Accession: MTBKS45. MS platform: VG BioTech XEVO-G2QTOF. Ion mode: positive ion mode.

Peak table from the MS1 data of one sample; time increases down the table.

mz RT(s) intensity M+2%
113.965 223 6.2e2 -
154.991 223 4.3e2 -
218.106 223 4.2e2 -
207.063 224 3.5e2 -
89.506 224 6.3e2 -
156.968 225 3.6e2 -
377.058 226 4.2e2 -
171.997 226 3.8e2 -
290.088 226 3.7e2 -
251.091 226 4.0e2 -
340.162 226 8.7e2 -
109.029 226 4.9e2 -
361.093 226 4.4e2 -
376.048 226 5.4e2 -
89.507 226 5.4e2 -
417.072 226 6.0e2 -
251.094 227 5.9e2 -
172.099 227 5.7e2 -
184.987 228 3.7e2 -
172.095 228 3.5e2 -
235.186 228 3.5e2 -
315.134 228 4.3e2 -
154.991 228 4.8e2 -
315.138 229 5.0e2 -
182.986 229 8.6e2 -
351.156 229 5.4e2 -
159.963 229 3.6e2 -
156.967 230 4.1e2 -
159.967 230 4.5e2 -
89.505 230 5.5e2 -
207.139 230 5.5e2 -
189.127 231 4.0e2 -
90.508 231 3.9e2 -
151.076 231 3.7e2 -
169.978 232 6.2e2 -
171.150 232 3.7e2 -
96.961 232 5.0e2 -
90.507 233 4.1e2 -
89.508 233 6.0e2 -
156.967 233 4.2e2 -
110.521 233 3.9e2 -
184.987 234 4.0e2 -
130.007 234 3.9e2 -
98.514 234 3.6e2 -
158.004 234 5.7e2 -
89.509 234 4.7e2 -
154.992 234 4.8e2 -
159.966 234 3.9e2 -
89.507 235 8.5e2 -
169.981 235 4.8e2 -
199.989 235 4.2e2 -
171.994 236 7.7e2 -
156.966 236 3.9e2 -
199.990 236 3.5e2 -
111.984 236 3.5e2 -
184.985 237 3.5e2 -
116.071 237 5.2e2 -
111.987 237 4.1e2 -
184.988 237 4.1e2 -
137.989 237 3.8e2 -
113.965 238 6.6e2 -
116.073 238 4.5e2 -
158.002 238 5.4e2 -
89.507 238 6.0e2 -
199.989 238 4.2e2 -
156.967 238 4.3e2 -
130.010 238 3.5e2 -
164.074 238 5.3e2 -
189.128 239 4.3e2 -
165.128 240 7.5e2 -
164.074 240 3.6e2 -
440.116 240 4.9e2 -
159.965 240 4.8e2 -
96.962 240 3.8e2 -
171.151 240 3.9e2 -
116.072 240 5.6e2 -
225.154 240 4.9e2 -
503.191 241 3.6e2 -
184.987 241 4.4e2 -
154.991 241 4.6e2 -
503.196 241 3.6e2 -
358.143 241 4.7e2 -
137.989 241 4.4e2 -
96.961 241 4.4e2 -
158.003 242 5.9e2 -
159.969 242 3.4e2 -
182.082 242 6.2e2 -
199.989 242 3.9e2 -
110.524 242 3.7e2 -
184.984 243 3.8e2 -
90.507 243 3.8e2 -
184.987 244 3.6e2 -
199.989 244 4.4e2 -
98.512 244 4.3e2 -
158.004 244 6.0e2 -
184.990 244 3.4e2 -
206.083 246 4.6e2 -
159.965 246 4.3e2 -
165.055 247 7.1e2 -
158.005 247 5.0e2 -
160.077 247 6.0e2 -
154.994 247 3.8e2 -
175.148 247 5.0e2 -
137.989 247 4.1e2 -
139.989 248 3.7e2 -
182.191 248 7.9e2 -
89.510 249 4.3e2 -
199.991 249 3.6e2 -
110.522 249 4.4e2 -
191.143 249 3.6e2 -
337.106 250 3.8e2 -
336.087 250 3.5e2 -
184.981 250 3.5e2 -
169.978 251 7.8e2 -
116.071 251 7.0e2 -
207.138 251 6.3e2 -
432.260 251 3.7e2 -
207.142 251 3.4e2 -
189.127 252 4.1e2 -
154.991 252 5.7e2 -
156.967 252 3.9e2 -
89.507 252 6.2e2 -
96.962 252 4.3e2 -
158.004 252 5.7e2 -
159.964 252 3.8e2 -
110.522 252 3.8e2 -
199.989 253 5.1e2 -
177.054 253 5.2e2 -
209.155 254 4.9e2 -
154.993 254 4.9e2 -
177.056 254 6.1e2 -
182.988 254 5.0e2 -
356.125 254 4.0e2 -
226.081 254 4.2e2 -
513.107 255 3.9e2 -
575.274 255 7.6e2 -
436.035 255 6.7e2 -
116.071 255 6.3e2 -
914.353 255 4.8e2 -
351.016 255 4.2e2 -
183.969 255 3.8e2 -
364.076 255 3.8e2 -
331.116 255 6.7e2 -
736.091 255 5.0e2 -
1415.228 255 4.3e2 -
358.114 255 7.3e2 -
435.023 255 4.0e2 -
436.030 255 7.6e2 -
619.076 255 4.0e2 -
913.350 255 8.5e2 -
737.090 255 6.0e2 -
1076.165 256 7.7e2 -
441.139 256 3.4e2 -
412.008 256 4.1e2 -
503.116 256 3.7e2 -
315.131 256 3.6e2 -
734.084 256 3.4e2 -
355.067 256 6.9e2 -
633.113 256 5.8e2 -
527.107 256 3.8e2 -
1415.241 256 6.9e2 -
545.131 256 7.4e2 -
275.057 256 5.1e2 -
209.045 256 8.6e2 -
1074.157 256 7.0e2 -
391.068 256 6.4e2 -
395.006 256 5.4e2 -
649.149 256 3.9e2 -
223.060 256 3.6e2 -
326.059 256 5.6e2 -
119.050 256 4.3e2 -
436.024 256 4.8e2 -
364.072 256 3.7e2 -
680.149 256 3.4e2 -
703.158 257 4.9e2 -
464.216 257 3.9e2 -
231.977 257 6.8e2 -
394.005 257 3.7e2 -
358.113 257 7.2e2 -
239.093 257 5.5e2 -
342.083 257 4.4e2 -
239.054 257 3.6e2 -
231.065 257 7.1e2 -
193.051 257 3.6e2 -
177.053 257 8.5e2 -
1075.151 257 3.7e2 -
128.954 257 4.5e2 -
384.117 257 3.8e2 -
355.072 258 5.2e2 -
410.228 258 5.0e2 -
194.059 258 3.8e2 -
207.139 258 5.6e2 -
158.004 258 4.0e2 -
226.082 258 3.6e2 -
166.087 258 5.6e2 -
89.507 258 4.1e2 -
182.986 258 8.4e2 -
171.994 258 3.8e2 -
410.233 258 4.3e2 -
176.048 259 4.8e2 -
387.153 259 4.3e2 -
231.051 259 4.0e2 -
391.069 259 3.6e2 -
367.174 259 3.5e2 -
176.044 259 7.7e2 -
183.970 259 4.1e2 -
335.163 259 3.7e2 -
395.003 259 8.7e2 -
209.072 259 7.5e2 -
545.137 259 4.6e2 -
518.135 259 3.5e2 -
391.062 259 3.5e2 -
359.115 260 4.6e2 -
224.067 260 3.6e2 -
734.085 260 6.8e2 -
359.121 260 4.9e2 -
387.149 260 4.6e2 -
355.066 260 4.4e2 -
297.061 260 4.9e2 -
231.068 260 3.6e2 -
226.080 260 3.6e2 -
649.137 260 5.2e2 -
736.078 260 3.9e2 -
393.999 260 3.6e2 -
434.995 260 3.5e2 -
397.009 261 5.4e2 -
231.975 261 4.1e2 -
545.130 261 4.1e2 -
89.503 261 3.5e2 -
116.071 261 6.0e2 -
737.086 261 3.7e2 -
305.145 261 3.5e2 -
326.066 261 3.4e2 -
513.097 261 7.2e2 -
305.153 261 5.1e2 -
231.064 261 3.5e2 -
649.125 261 6.3e2 -
111.522 262 3.7e2 -
391.065 262 3.6e2 -
207.139 262 4.6e2 -
386.146 262 7.7e2 -
379.036 262 6.2e2 -
89.507 262 4.8e2 -
184.987 262 4.4e2 -
154.991 262 4.1e2 -
338.125 263 3.9e2 -
199.989 263 4.6e2 -
169.977 263 6.1e2 -
331.120 263 5.8e2 -
158.004 263 4.5e2 -
184.984 263 4.1e2 -
679.158 263 3.5e2 -
794.299 264 4.5e2 -
794.285 264 4.5e2 -
331.116 264 6.1e2 -
110.521 264 4.4e2 -
341.082 264 5.6e2 -
184.987 264 3.5e2 -
229.977 264 3.7e2 -
383.115 264 4.9e2 -
339.075 265 7.8e2 -
90.508 265 3.8e2 -
331.124 265 7.4e2 -
113.965 265 5.2e2 -
517.139 265 4.6e2 -
114.039 265 3.4e2 -
355.119 265 4.5e2 -
199.990 265 4.5e2 -
158.002 266 4.1e2 -
649.125 266 3.9e2 -
171.147 266 4.0e2 -
89.509 266 4.0e2 -
183.080 267 3.5e2 -
158.003 267 6.2e2 -
357.141 267 4.2e2 -
90.508 268 3.6e2 -
335.061 268 7.5e2 -
183.086 268 6.6e2 -
215.557 268 3.5e2 -
158.006 268 3.9e2 -
303.133 268 4.4e2 -
191.034 268 5.1e2 -
207.139 268 8.4e2 -
573.272 268 4.0e2 -
513.203 269 3.6e2 -
130.009 269 3.4e2 -
747.323 269 7.8e2 -
89.507 269 7.0e2 -
517.137 269 3.5e2 -
124.076 269 7.3e2 -
636.278 269 7.1e2 -
500.205 269 4.1e2 -
237.112 269 4.0e2 -
199.988 269 4.5e2 -
601.264 269 3.9e2 -
159.963 270 4.4e2 -
651.263 270 3.5e2 -
154.991 270 5.2e2 -
601.275 270 3.9e2 -
184.986 270 4.2e2 -
331.120 271 3.6e2 -
191.036 271 3.6e2 -
158.004 271 4.2e2 -
182.986 271 8.1e2 -
635.277 271 4.1e2 -
648.140 272 3.6e2 -
209.158 272 3.5e2 -
212.093 272 4.5e2 -
199.989 273 5.7e2 -
90.508 273 3.8e2 -
340.080 273 5.8e2 -
184.986 273 4.2e2 -
159.965 274 4.4e2 -
648.131 274 4.2e2 -
124.077 274 3.7e2 -
171.994 274 6.6e2 -
279.095 274 3.9e2 -
111.986 274 4.1e2 -
647.128 274 8.4e2 -
152.072 274 6.6e2 -
110.522 275 3.7e2 -
339.074 275 3.4e2 -
137.989 275 3.4e2 -
184.986 275 4.2e2 -
823.345 276 4.0e2 -
171.151 276 3.7e2 -
487.126 276 4.4e2 -
191.036 277 3.5e2 -
189.128 277 4.0e2 -
137.989 277 3.9e2 -
209.155 277 6.8e2 -
191.144 277 5.1e2 -
154.989 277 4.8e2 -
335.062 277 6.1e2 -
231.051 277 5.2e2 -
388.160 277 7.9e2 -
191.034 277 4.7e2 -
182.986 278 8.4e2 -
209.157 278 6.1e2 -
199.991 278 4.5e2 -
191.037 278 4.0e2 -
113.965 278 5.5e2 -
388.163 278 7.2e2 -
127.041 279 3.4e2 -
184.987 279 5.2e2 -
158.006 279 3.5e2 -
89.500 279 3.5e2 -
592.186 280 3.8e2 -
158.004 280 5.2e2 -
89.504 281 3.6e2 -
159.965 281 4.2e2 -
199.990 282 4.9e2 -
171.994 283 5.7e2 -
182.984 283 5.6e2 -
207.139 283 4.4e2 -
90.507 284 3.6e2 -
158.003 284 5.3e2 -
156.967 284 5.0e2 -
111.525 284 3.4e2 -
205.125 285 3.8e2 -
601.267 285 8.2e2 -
113.965 285 6.5e2 -
159.962 285 4.0e2 -
152.072 286 4.9e2 -
89.507 286 5.9e2 -
96.961 286 4.5e2 -
647.133 286 4.9e2 -
137.988 286 4.0e2 -
183.086 287 4.6e2 -
357.143 287 3.8e2 -
303.137 288 3.7e2 -
647.133 288 3.5e2 -
184.987 288 4.6e2 -
207.065 288 4.7e2 -
154.991 288 6.4e2 -
209.154 289 4.5e2 -
303.133 289 3.9e2 -
90.507 289 5.2e2 -
159.964 289 3.9e2 -
199.989 289 5.3e2 -
285.124 289 4.3e2 -
209.150 289 3.9e2 -
647.122 290 4.6e2 -
457.209 290 3.7e2 -
647.116 290 3.8e2 -
209.156 290 3.8e2 -
587.282 290 3.6e2 -
171.994 290 7.2e2 -
587.293 290 4.1e2 -
111.522 290 3.6e2 -
207.067 291 4.2e2 -
616.254 291 3.4e2 -
124.076 291 4.5e2 -
140.070 291 4.0e2 -
286.134 291 3.5e2 -
123.069 291 7.6e2 -
651.270 291 3.6e2 -
777.334 291 6.0e2 -
303.134 291 4.0e2 -
571.252 291 5.8e2 -
